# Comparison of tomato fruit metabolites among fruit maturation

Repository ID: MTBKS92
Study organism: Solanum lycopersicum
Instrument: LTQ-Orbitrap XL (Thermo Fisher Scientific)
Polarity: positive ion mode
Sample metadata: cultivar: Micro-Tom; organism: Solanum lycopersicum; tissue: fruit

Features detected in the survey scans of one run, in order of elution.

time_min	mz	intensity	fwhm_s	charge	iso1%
18.56	241.071	6.6e4	13	-	-
18.56	865.045	6.5e4	6	3	172
18.56	472.342	6.1e4	11	1	42
18.56	667.792	5.4e4	10	2	73
18.56	161.080	5.2e4	13	-	-
18.56	327.325	5.2e4	10	-	-
18.56	198.786	5.1e4	12	-	-
18.56	1432.660	4.7e4	10	1	69
18.56	946.501	4.2e4	12	1	62
18.56	286.238	4.2e4	10	-	-
18.56	578.001	4.0e4	8	-	-
18.56	752.294	3.9e4	6	-	-
18.56	868.730	3.8e4	6	3	157
18.59	436.856	1.9e5	10	3	79
18.59	645.545	4.7e4	10	-	-
18.59	586.249	3.5e4	12	-	-
18.59	661.265	3.3e4	6	2	83
18.61	644.300	8.8e4	12	2	80
18.61	644.349	5.7e4	14	-	-
18.61	407.733	5.5e4	11	-	-
18.61	669.794	5.0e4	13	2	101
18.64	344.149	8.4e4	10	-	-
18.64	841.350	6.2e4	9	-	-
18.64	198.784	4.5e4	27	-	-
18.64	542.288	3.5e4	9	-	-
18.67	952.511	1.7e5	12	1	46
18.67	1019.398	5.6e4	14	1	63
18.67	435.128	4.3e4	11	-	-
18.71	679.187	2.0e5	9	1	32
18.71	532.239	4.1e4	12	-	-
18.71	371.206	3.5e4	14	-	-
18.74	698.302	6.2e4	11	1	41
18.74	472.175	5.1e4	11	-	-
18.77	428.856	1.5e5	10	3	57
18.77	434.180	1.2e5	10	3	64
18.77	665.783	1.1e5	10	2	61
18.77	436.218	1.0e5	14	-	-
18.77	557.786	8.4e4	10	2	54
18.77	1183.355	5.7e4	11	-	-
18.77	635.786	5.4e4	10	2	56
18.77	423.530	4.7e4	12	3	90
18.77	632.359	4.2e4	7	-	-
18.77	569.187	3.9e4	11	-	-
18.79	623.315	2.5e5	10	-	-
18.79	650.262	2.3e5	10	2	101
18.79	1247.109	2.2e5	8	2	229
18.79	645.789	1.8e5	10	2	63
18.79	634.798	1.4e5	12	2	70
18.79	610.395	1.4e5	14	1	37
18.79	395.733	1.4e5	10	2	30
18.79	476.759	1.3e5	10	2	50
18.79	461.754	1.3e5	10	2	45
18.79	837.082	8.8e4	8	3	191
18.79	658.788	7.4e4	10	2	64
18.79	831.407	5.5e4	7	3	164
18.79	1249.616	5.2e4	10	-	-
18.79	606.294	4.4e4	7	2	62
18.79	138.512	3.6e4	12	-	-
18.79	655.792	3.5e4	10	2	83
18.79	158.080	3.4e4	10	-	-
18.82	632.338	9.4e4	10	2	65
18.82	632.298	7.6e4	10	2	67
18.82	440.191	6.0e4	10	-	-
18.82	861.410	5.6e4	9	2	134
18.82	673.769	5.6e4	10	2	68
18.82	632.345	5.3e4	12	2	117
18.82	642.785	5.0e4	10	2	88
18.82	725.818	3.9e4	12	-	-
18.85	1196.606	3.9e4	9	-	-
18.85	806.373	3.9e4	11	-	-
18.88	607.320	7.8e4	9	2	68
18.88	890.384	6.6e4	11	2	77
18.88	740.458	6.4e4	9	1	48
18.88	830.453	4.2e4	10	-	-
18.91	652.317	7.1e4	12	2	58
18.91	934.501	6.8e4	12	1	60
18.91	1049.503	4.0e4	12	-	-
18.91	201.127	3.4e4	8	-	-
18.95	163.039	5.8e4	12	-	-
18.95	551.176	3.5e4	10	-	-
18.98	534.160	1.4e5	10	1	25
19.05	1180.565	3.5e4	10	-	-
19.05	840.338	3.4e4	26	-	-
19.08	696.250	4.1e4	12	-	-
19.08	517.275	3.9e4	10	-	-
19.11	679.187	2.1e5	11	1	36
19.11	696.213	1.8e5	11	1	34
19.11	468.270	1.7e5	13	2	52
19.15	594.400	2.7e5	13	1	38
19.15	432.347	9.7e4	11	1	35
19.15	622.307	7.9e4	19	-	-
19.15	102.056	4.9e4	9	-	-
19.15	432.698	4.4e4	9	-	-
19.15	492.244	4.4e4	19	-	-
19.15	770.432	4.0e4	19	1	44
19.18	273.076	2.6e5	15	1	19
19.18	659.325	6.4e4	9	2	76
19.21	1119.726	1.0e5	180	-	-
19.21	598.249	7.5e4	11	1	30
19.21	841.219	5.4e4	20	1	39
19.21	1003.272	5.2e4	20	1	57
19.21	1123.678	4.5e4	52	-	-
19.21	542.288	4.2e4	11	-	-
19.24	494.259	6.1e4	13	-	-
19.24	622.809	4.5e4	17	-	-
19.24	1103.703	3.6e4	170	-	-
19.27	195.088	2.4e5	25	-	-
19.27	235.176	3.9e4	28	-	-
19.30	1118.723	1.6e5	181	-	-
19.30	643.312	1.3e5	9	2	70
19.30	621.145	6.8e4	11	1	30
19.30	149.646	4.5e4	11	-	-
19.30	125.986	4.3e4	100	-	-
19.30	440.249	4.1e4	15	-	-
19.30	638.172	3.9e4	11	-	-
19.33	298.285	2.2e5	18	1	23
19.33	812.443	7.8e4	11	1	48
19.33	660.250	6.6e4	11	1	44
19.33	839.335	6.1e4	15	-	-
19.33	786.261	4.9e4	8	-	-
19.33	167.013	4.6e4	120	-	-
19.33	132.102	4.5e4	9	-	-
19.33	238.191	4.4e4	15	-	-
19.33	654.260	3.6e4	9	-	-
19.33	617.315	3.4e4	11	-	-
19.36	428.249	6.3e4	11	-	-
19.36	756.453	4.7e4	11	1	53
19.36	615.317	4.2e4	9	2	71
19.36	533.202	3.5e4	9	-	-
19.39	325.092	2.3e5	12	1	17
19.39	551.212	1.5e5	12	1	31
19.39	209.117	1.5e5	11	1	19
19.39	163.039	1.2e5	11	-	-
19.39	1182.351	1.0e5	24	-	-
19.39	181.050	3.5e4	12	-	-
19.42	487.123	3.1e5	12	1	25
19.45	538.228	2.3e5	12	1	29
19.45	505.134	1.5e5	12	1	28
19.45	617.148	5.4e4	12	1	30
19.45	639.130	4.2e4	12	1	33
19.45	1189.325	4.1e4	8	1	63
19.45	522.161	3.5e4	8	-	-
19.45	325.143	3.5e4	10	-	-
19.48	503.191	1.7e5	12	1	26
19.48	595.188	5.1e4	8	-	-
19.48	433.113	4.0e4	12	-	-
19.56	690.260	4.6e4	9	-	-
19.56	1005.899	3.7e4	18	-	-
19.59	976.511	2.5e5	18	1	48
19.59	1432.659	6.5e4	11	1	81
19.63	492.244	4.8e4	11	-	-
19.63	1006.329	4.4e4	31	-	-
19.63	1006.471	4.4e4	33	-	-
19.63	1006.042	4.0e4	43	-	-
19.66	542.288	1.4e5	13	2	61
19.66	1066.543	9.5e4	13	1	63
19.66	442.180	5.3e4	11	3	57
19.66	459.186	4.2e4	11	-	-
19.69	554.780	1.7e5	9	2	44
19.69	610.395	1.7e5	15	1	39
19.69	635.807	1.3e5	11	2	47
19.69	662.262	1.1e5	11	2	127
19.69	657.789	1.0e5	11	2	60
19.69	462.227	6.1e4	13	-	-
19.69	619.208	5.9e4	13	1	20
19.69	646.798	5.8e4	11	2	66
19.69	677.783	5.6e4	9	2	74
19.69	1006.186	5.5e4	19	-	-
19.69	436.856	5.3e4	11	3	87
19.69	1271.109	5.0e4	7	-	-
19.69	488.759	4.7e4	11	2	57
19.69	634.395	4.4e4	9	1	27
19.69	259.081	4.4e4	11	-	-
19.69	569.786	4.3e4	11	2	58
19.69	473.754	3.6e4	11	-	-
19.72	549.278	6.1e4	7	2	37
19.72	902.384	5.2e4	7	2	79
19.72	235.185	4.5e4	17	-	-
19.72	132.102	4.3e4	9	-	-
19.72	624.374	3.7e4	9	-	-
19.72	628.406	3.5e4	11	-	-
19.75	551.294	6.2e4	9	2	54
19.75	451.123	5.0e4	11	-	-
19.75	235.175	4.2e4	11	-	-
19.78	537.124	2.5e5	13	1	30
19.78	1182.351	1.5e5	13	1	63
19.78	1165.325	4.2e4	9	1	62
19.78	840.423	3.5e4	9	-	-
19.81	194.081	7.8e4	133	-	-
19.81	1003.272	5.5e4	13	1	52
19.81	841.219	4.9e4	13	1	40
19.81	385.092	4.1e4	56	-	-
19.84	724.339	2.6e5	9	2	62
19.84	665.282	2.3e5	11	1	32
19.84	465.139	1.4e5	13	1	27
19.84	974.496	9.0e4	11	1	52
19.84	303.086	6.2e4	11	-	-
19.84	450.306	4.2e4	13	-	-
19.87	625.176	1.7e5	11	1	26
19.87	645.310	9.7e4	7	2	54
19.87	816.438	4.9e4	11	1	49
19.87	327.315	3.7e4	16	-	-
19.90	650.390	1.0e5	12	1	36
19.90	1268.591	1.0e5	11	1	73
19.90	857.345	9.3e4	16	1	43
19.90	712.281	8.8e4	12	1	34
19.93	507.150	2.2e5	12	1	27
19.93	325.092	1.6e5	12	1	10
19.93	524.176	1.6e5	12	1	21
19.93	198.097	1.1e5	55	-	-
19.93	740.352	1.0e5	9	2	75
19.93	466.228	6.9e4	14	-	-
19.93	645.181	3.5e4	11	-	-
19.96	340.152	1.4e5	10	2	27
19.96	734.352	9.2e4	12	2	90
19.96	700.271	7.1e4	20	1	35
19.96	448.138	5.2e4	10	-	-
19.96	839.335	4.8e4	20	1	46
19.96	863.332	4.2e4	8	-	-
19.96	198.791	3.8e4	25	-	-
19.96	440.152	3.5e4	12	2	80
19.96	895.269	3.5e4	10	-	-
19.99	433.113	1.8e5	12	1	22
19.99	204.087	1.3e5	209	-	-
19.99	567.171	9.1e4	22	1	30
19.99	212.092	6.7e4	54	-	-
19.99	236.092	5.4e4	118	-	-
20.02	658.318	1.1e5	11	2	82
20.02	271.060	5.4e4	11	-	-
20.02	1120.729	4.5e4	127	-	-
20.02	432.347	3.7e4	13	-	-
20.04	581.186	2.1e5	13	1	24
20.04	695.292	2.0e5	11	1	33
20.04	556.286	1.4e5	13	2	47
20.04	677.282	1.0e5	11	-	-
20.04	404.191	5.6e4	13	-	-
20.11	265.023	4.0e4	40	-	-
20.11	614.310	3.7e4	17	2	79
20.11	710.341	3.6e4	11	2	66
20.14	230.102	1.7e5	364	-	-
20.14	1020.298	6.8e4	10	1	57
20.18	195.088	2.4e5	100	-	-
20.18	1101.696	1.5e5	180	-	-
20.18	296.270	1.1e5	22	1	21
20.18	180.087	9.5e4	60	-	-
20.18	592.384	7.3e4	18	1	44
20.18	474.233	5.9e4	12	-	-
20.18	733.344	4.8e4	10	-	-
20.18	1048.532	4.7e4	10	1	73
20.18	198.794	4.2e4	16	-	-
20.18	350.217	4.0e4	23	-	-
20.21	832.469	2.5e5	19	1	40
20.21	670.416	5.0e4	20	-	-
20.21	368.191	4.6e4	13	-	-
20.24	485.547	5.1e4	11	3	68
20.24	751.814	4.9e4	9	2	95
20.24	735.811	4.5e4	11	2	129
20.24	728.813	4.1e4	9	2	65
20.24	748.819	4.0e4	7	-	-
20.27	108.502	2.0e5	9	-	-
20.27	635.807	1.9e5	12	2	73
20.27	743.289	1.8e5	11	2	102
20.27	716.833	1.7e5	11	2	54
20.27	738.815	1.4e5	11	2	70
20.27	758.810	1.3e5	11	2	53
20.27	727.824	1.1e5	11	2	71
20.27	496.198	1.0e5	9	3	77
20.27	108.613	9.7e4	9	-	-
20.27	490.874	9.4e4	11	3	105
20.27	282.218	8.1e4	14	-	-
20.27	766.796	5.4e4	14	2	90
20.27	550.895	5.4e4	9	-	-
20.27	732.365	4.8e4	12	-	-
20.27	750.821	3.4e4	16	2	141
20.30	1350.626	2.0e5	9	2	126
20.30	513.197	1.5e5	12	1	28
20.30	901.087	6.5e4	9	-	-
20.30	901.422	5.1e4	10	3	102
20.30	906.762	4.0e4	7	3	92
20.30	919.060	4.0e4	10	-	-
20.33	661.254	2.4e5	10	2	100
20.33	619.208	1.9e5	14	-	-
20.33	645.790	1.4e5	12	2	57
20.33	487.751	1.0e5	10	2	45
20.33	241.071	7.9e4	12	-	-
20.33	1182.351	7.0e4	9	1	50
20.33	653.821	6.2e4	9	-	-
20.33	834.407	5.6e4	201	2	124
20.33	1003.272	4.6e4	18	1	44
20.33	265.143	4.0e4	11	-	-
20.33	578.109	4.0e4	19	-	-
20.33	534.292	3.6e4	19	-	-
20.33	684.762	3.6e4	16	2	107
20.35	634.799	2.2e5	12	2	66
20.35	656.781	1.7e5	10	2	50
20.35	974.496	1.4e5	10	1	49
20.35	668.400	1.4e5	12	1	26
20.35	472.746	1.3e5	9	2	35
20.35	676.775	1.3e5	10	2	59
20.35	441.508	1.1e5	10	3	76
20.35	140.955	1.1e5	9	-	-
20.35	568.778	9.6e4	10	2	58
20.35	852.410	8.8e4	7	3	97
20.35	643.329	7.7e4	10	-	-
20.35	643.293	7.6e4	7	2	72
20.35	1286.602	7.5e4	9	1	56
20.35	653.777	7.2e4	10	2	52
20.35	1106.538	7.1e4	12	1	69
20.35	1277.598	6.6e4	9	2	112
20.35	141.067	5.7e4	10	-	-
20.35	646.778	5.7e4	10	2	57
20.35	853.415	5.5e4	7	-	-
20.35	430.858	5.5e4	10	3	68
20.35	736.810	4.9e4	12	2	69
20.35	562.778	4.8e4	12	-	-
20.35	540.947	4.5e4	45	-	-
20.35	846.397	4.4e4	7	3	183
20.35	578.191	4.4e4	14	-	-
20.35	668.786	4.3e4	10	-	-
20.35	944.485	4.1e4	9	-	-
20.35	853.749	3.6e4	7	-	-
20.35	868.057	3.6e4	7	-	-
20.35	297.106	3.5e4	10	-	-
20.38	436.184	1.4e5	10	3	67
20.38	669.780	6.4e4	12	2	45
20.41	647.197	4.0e4	10	-	-
20.44	563.294	2.0e5	11	2	61
20.44	592.384	2.0e5	11	1	39
20.44	533.283	1.9e5	11	2	63
20.44	451.123	1.1e5	11	-	-
20.44	1284.609	6.3e4	7	2	120
20.44	863.085	5.2e4	7	3	111
20.44	1109.557	4.9e4	12	-	-
20.44	490.353	4.6e4	11	-	-
20.44	430.332	3.9e4	11	-	-
20.47	828.438	1.2e5	17	1	49
20.47	811.919	7.5e4	185	-	-
20.47	873.090	6.6e4	7	3	157
20.47	452.184	6.2e4	9	3	61
20.47	692.788	5.4e4	9	2	60
20.47	388.175	5.2e4	11	-	-
20.47	615.317	3.4e4	9	-	-
20.50	568.239	2.1e5	12	1	27
20.50	651.310	2.0e5	14	2	57
20.50	650.812	1.5e5	9	-	-
20.50	677.268	1.1e5	7	2	124
20.50	446.859	1.1e5	9	3	52
20.50	672.794	9.9e4	7	2	63
20.50	209.117	9.4e4	11	-	-
20.50	839.335	8.3e4	9	1	37
20.50	661.803	6.6e4	9	2	77
20.50	649.219	5.4e4	9	-	-
20.50	1301.119	5.1e4	7	-	-
20.50	855.330	3.4e4	9	-	-
20.53	685.197	2.6e5	9	1	36
20.53	731.329	1.0e5	9	2	57
20.53	841.351	9.5e4	11	-	-
20.53	549.296	5.5e4	11	2	51
20.53	551.212	4.3e4	9	-	-
20.53	710.342	4.2e4	7	-	-
20.53	752.797	3.8e4	7	-	-
20.59	666.794	2.4e5	6	2	44
20.59	671.267	2.3e5	8	2	117
20.59	918.506	1.6e5	12	1	50
20.59	655.803	1.5e5	6	2	59
20.59	686.788	1.4e5	8	2	48
20.59	442.859	1.0e5	9	3	88
20.59	869.424	6.8e4	7	-	-
20.59	457.206	5.5e4	21	-	-
20.59	694.774	5.5e4	7	-	-
20.59	626.245	4.9e4	12	-	-
20.59	1294.616	3.9e4	10	2	155
20.61	482.759	2.5e5	7	2	32
20.61	865.089	2.3e5	6	3	114
20.61	416.738	2.1e5	7	2	36
20.61	497.764	1.8e5	6	2	47
20.61	578.791	1.7e5	6	2	52
20.61	900.495	1.6e5	12	1	59
20.61	448.183	1.5e5	6	3	53
20.61	496.877	7.7e4	32	-	-
20.61	1126.564	7.3e4	6	-	-
20.61	290.142	4.6e4	10	-	-
20.63	859.086	2.4e5	7	3	91
20.63	871.383	1.8e5	6	-	-
20.63	871.716	1.4e5	7	-	-
20.63	650.046	1.3e5	9	-	-
20.63	1291.627	1.2e5	11	-	-
20.63	861.730	1.0e5	4	3	108
20.63	578.208	6.4e4	7	-	-
20.63	189.759	5.9e4	24	-	-
20.63	663.790	5.8e4	15	-	-
20.63	578.398	5.3e4	6	-	-
20.63	939.944	5.0e4	25	-	-
20.63	979.519	4.8e4	17	-	-
20.66	142.235	1.8e5	6	-	-
20.66	327.317	1.5e5	17	-	-
20.66	644.291	1.2e5	14	-	-
20.66	754.425	9.2e4	14	-	-
20.66	198.040	7.5e4	13	-	-
20.66	648.287	7.3e4	25	-	-
